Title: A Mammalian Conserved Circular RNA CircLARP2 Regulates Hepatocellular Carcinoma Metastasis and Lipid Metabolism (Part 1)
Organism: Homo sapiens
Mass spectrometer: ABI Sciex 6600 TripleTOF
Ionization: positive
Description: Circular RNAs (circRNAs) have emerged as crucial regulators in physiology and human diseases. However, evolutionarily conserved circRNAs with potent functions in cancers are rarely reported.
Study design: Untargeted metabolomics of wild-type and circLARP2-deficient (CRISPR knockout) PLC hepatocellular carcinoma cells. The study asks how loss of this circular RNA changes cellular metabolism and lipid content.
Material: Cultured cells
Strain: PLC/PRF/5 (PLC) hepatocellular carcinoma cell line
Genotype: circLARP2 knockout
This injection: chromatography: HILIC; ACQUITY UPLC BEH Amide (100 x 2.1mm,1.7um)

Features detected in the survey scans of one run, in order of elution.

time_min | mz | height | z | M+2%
6.44 | 1150.044 | 2.4e3 | 2 | -
6.44 | 98.982 | 2.4e3 | - | -
6.44 | 941.463 | 2.1e3 | 1 | -
6.45 | 332.144 | 1.4e4 | 1 | -
6.45 | 265.112 | 3.4e3 | - | -
6.45 | 242.062 | 2.5e3 | - | -
6.46 | 354.125 | 1.2e4 | - | -
6.46 | 329.143 | 1.2e4 | 1 | -
6.46 | 361.136 | 2.5e3 | 1 | -
6.46 | 471.236 | 2.4e3 | 2 | -
6.46 | 360.147 | 2.3e3 | - | -
6.46 | 227.032 | 2.2e3 | - | -
6.48 | 370.098 | 2.8e3 | - | -
6.49 | 340.060 | 3.8e3 | - | -
6.49 | 668.107 | 3.5e3 | 1 | -
6.49 | 325.111 | 2.2e3 | - | -
6.50 | 95.058 | 4.3e3 | - | -
6.50 | 680.044 | 3.5e3 | - | -
6.50 | 138.102 | 2.1e3 | - | -
6.51 | 658.063 | 1.1e4 | 1 | -
6.53 | 457.141 | 2.2e3 | - | -
6.54 | 696.856 | 5.1e3 | 2 | -
6.55 | 200.039 | 4.4e3 | - | -
6.55 | 602.358 | 2.9e3 | 1 | -
6.55 | 216.013 | 2.6e3 | - | -
6.57 | 401.211 | 6.7e3 | - | -
6.57 | 367.117 | 6.6e3 | 1 | -
6.57 | 383.091 | 4.7e3 | - | -
6.58 | 501.227 | 2.1e3 | 1 | -
6.60 | 172.059 | 1.3e4 | 1 | -
6.60 | 265.085 | 1.1e4 | 1 | -
6.60 | 176.091 | 8.6e3 | - | -
6.60 | 234.034 | 4.9e3 | - | -
6.60 | 248.111 | 3.1e3 | - | -
6.60 | 607.790 | 2.5e3 | 2 | -
6.60 | 228.026 | 2.0e3 | - | -
6.61 | 613.051 | 3.2e3 | - | -
6.61 | 701.862 | 2.8e3 | 2 | -
6.61 | 607.784 | 2.7e3 | 2 | -
6.61 | 809.709 | 2.7e3 | 3 | -
6.61 | 810.706 | 2.2e3 | 3 | -
6.62 | 602.290 | 6.1e3 | 2 | -
6.62 | 602.041 | 4.1e3 | 2 | -
6.62 | 607.536 | 2.1e3 | 2 | -
6.63 | 602.544 | 5.0e3 | 2 | -
6.63 | 804.050 | 3.2e3 | - | -
6.63 | 194.033 | 2.8e3 | - | -
6.63 | 1004.941 | 2.3e3 | 2 | -
6.63 | 294.046 | 2.1e3 | - | -
6.65 | 802.385 | 1.1e4 | 3 | -
6.65 | 192.023 | 8.1e3 | - | -
6.65 | 361.057 | 3.9e3 | - | -
6.65 | 420.196 | 2.9e3 | 1 | -
6.65 | 442.176 | 2.4e3 | - | -
6.65 | 383.040 | 2.4e3 | - | -
6.66 | 256.092 | 5.8e3 | - | -
6.66 | 626.357 | 3.5e3 | 1 | -
6.66 | 292.177 | 3.2e3 | - | -
6.66 | 519.762 | 2.7e3 | - | -
6.66 | 333.059 | 2.1e3 | - | -
6.67 | 93.043 | 1.6e4 | 1 | -
6.67 | 175.118 | 1.6e4 | 1 | -
6.67 | 329.144 | 1.5e4 | 1 | -
6.67 | 95.059 | 9.6e3 | - | -
6.67 | 583.342 | 7.3e3 | 1 | -
6.67 | 81.044 | 4.0e3 | - | -
6.67 | 85.028 | 4.0e3 | - | -
6.67 | 152.029 | 4.0e3 | - | -
6.67 | 383.086 | 3.7e3 | - | -
6.67 | 131.033 | 3.5e3 | - | -
6.67 | 385.127 | 3.4e3 | - | -
6.67 | 155.598 | 2.9e3 | - | -
6.67 | 343.232 | 2.7e3 | - | -
6.67 | 411.032 | 2.5e3 | - | -
6.67 | 112.085 | 2.5e3 | - | -
6.67 | 246.178 | 2.3e3 | - | -
6.67 | 292.676 | 2.3e3 | - | -
6.67 | 361.098 | 2.3e3 | - | -
6.67 | 169.071 | 2.2e3 | - | -
6.67 | 231.097 | 2.1e3 | - | -
6.67 | 129.651 | 2.1e3 | - | -
6.67 | 331.207 | 2.1e3 | - | -
6.68 | 399.142 | 1.1e4 | 1 | -
6.68 | 377.200 | 1.0e4 | - | -
6.68 | 419.112 | 6.5e3 | 1 | -
6.68 | 367.062 | 5.3e3 | - | -
6.68 | 213.096 | 5.0e3 | - | -
6.68 | 345.126 | 4.2e3 | - | -
6.68 | 276.165 | 4.0e3 | - | -
6.68 | 170.043 | 4.0e3 | - | -
6.68 | 389.050 | 3.8e3 | - | -
6.68 | 697.354 | 3.6e3 | - | -
6.68 | 264.105 | 3.0e3 | - | -
6.68 | 152.032 | 2.8e3 | - | -
6.68 | 186.096 | 2.8e3 | - | -
6.68 | 109.736 | 2.7e3 | - | -
6.68 | 685.278 | 2.7e3 | 1 | -
6.68 | 423.250 | 2.6e3 | 2 | -
6.68 | 439.027 | 2.4e3 | - | -
6.68 | 147.606 | 2.3e3 | - | -
